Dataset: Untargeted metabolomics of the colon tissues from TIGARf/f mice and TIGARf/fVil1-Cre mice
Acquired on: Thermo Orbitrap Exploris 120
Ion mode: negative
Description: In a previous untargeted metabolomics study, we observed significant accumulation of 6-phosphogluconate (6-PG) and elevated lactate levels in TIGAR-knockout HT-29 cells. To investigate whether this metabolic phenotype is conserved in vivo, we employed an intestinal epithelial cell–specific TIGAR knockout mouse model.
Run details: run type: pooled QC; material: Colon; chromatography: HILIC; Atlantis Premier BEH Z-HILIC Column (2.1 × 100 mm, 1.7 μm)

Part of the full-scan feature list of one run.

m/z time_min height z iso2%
85.0295 1.87 1.0e6 - -
89.0244 1.88 1.7e6 - -
146.9660 1.89 6.7e5 - -
147.0299 1.89 6.1e5 - -
191.0197 1.90 2.3e6 1 2
85.0295 1.90 1.3e6 - -
89.0244 1.90 1.6e6 - -
127.0401 1.90 6.7e5 - -
177.0404 1.91 4.5e5 - -
117.0557 1.91 2.9e6 - -
283.0684 1.91 1.2e6 - -
135.0310 1.91 1.0e6 - -
87.0087 1.92 4.8e6 1 -
173.0091 1.92 8.5e5 - -
165.0768 1.92 7.3e5 - -
146.9660 1.93 1.1e6 - -
377.0709 1.93 1.1e6 1 -
667.1342 1.94 6.4e5 1 -
111.0200 1.95 7.8e5 1 17
83.0251 1.95 4.7e5 - -
85.0043 1.95 5.9e5 - -
74.8238 1.95 4.4e5 - -
352.0505 1.96 3.2e6 - -
825.2169 1.96 8.2e5 1 -
642.1137 1.96 6.7e5 1 -
535.1541 1.96 4.1e6 1 4
135.0311 1.96 1.4e6 - -
147.0299 1.96 6.0e5 - -
881.4696 1.97 1.1e6 1 15
349.0760 1.97 1.7e6 - -
847.1986 1.98 1.7e6 1 9
165.0768 1.98 1.1e6 - -
330.0692 1.98 1.0e6 - -
573.1102 1.98 5.1e5 - -
803.2349 1.98 4.2e5 - -
146.9660 1.98 1.1e6 - -
89.0244 1.98 1.0e6 - -
147.0452 1.98 7.4e5 - -
165.0557 1.99 7.9e5 - -
71.0139 1.99 7.8e5 - -
639.1393 1.99 6.9e5 - -
122.9758 1.99 6.4e5 - -
353.0538 1.99 4.2e5 - -
111.0200 2.00 6.5e5 - -
151.0264 2.01 9.5e5 - -
87.0088 2.01 1.2e6 - -
165.0557 2.01 1.2e6 1 -
119.0503 2.01 6.1e5 - -
121.0659 2.01 4.3e5 1 -
454.1341 2.02 5.6e5 1 -
103.0401 2.04 3.4e6 - -
111.0200 2.04 6.5e5 - -
249.0075 2.04 1.9e6 1 5
146.0612 2.05 6.8e5 - -
83.0251 2.05 3.9e5 - -
141.0170 2.06 1.6e6 - -
165.0750 2.06 1.6e6 - -
190.0510 2.06 1.3e6 - -
103.0401 2.07 5.0e6 - -
130.0874 2.08 3.5e6 - -
146.9660 2.08 2.5e6 - -
111.0200 2.08 6.3e5 - -
71.0139 2.09 7.8e5 1 -
73.0295 2.10 3.0e6 1 -
117.0558 2.10 2.2e6 - -
122.9758 2.10 7.0e5 - -
142.9986 2.10 6.5e5 - -
71.0139 2.11 7.7e5 - -
150.0421 2.12 4.2e5 - -
131.0907 2.13 1.5e6 - -
142.9986 2.13 7.4e5 - -
246.0748 2.14 1.5e6 1 -
141.0171 2.14 1.4e6 - -
249.0493 2.14 1.3e6 - -
71.0139 2.14 8.6e5 - -
150.0421 2.14 4.0e5 - -
72.0091 2.14 4.9e5 - -
351.1320 2.15 1.0e6 1 -
255.1602 2.15 6.4e5 - -
147.0452 2.15 4.2e6 1 -
142.9986 2.15 8.6e5 - -
275.0944 2.15 7.0e5 - -
190.0510 2.16 1.4e6 1 -
168.9894 2.16 1.4e6 - -
317.1483 2.16 1.1e6 1 -
71.0139 2.16 9.9e5 - -
163.0612 2.18 1.6e6 - -
153.0306 2.18 6.8e5 - -
99.0088 2.18 4.9e5 - -
127.0401 2.19 5.7e5 - -
163.0612 2.19 2.0e6 - -
208.0649 2.20 7.4e5 1 5
189.0339 2.20 5.9e5 - -
166.0179 2.20 4.7e5 - -
212.0904 2.20 2.1e6 - -
122.9758 2.20 1.3e6 - -
153.0306 2.21 7.4e5 - -
85.0295 2.21 6.3e5 - -
99.0088 2.21 4.9e5 - -
73.0295 2.21 3.0e6 - -
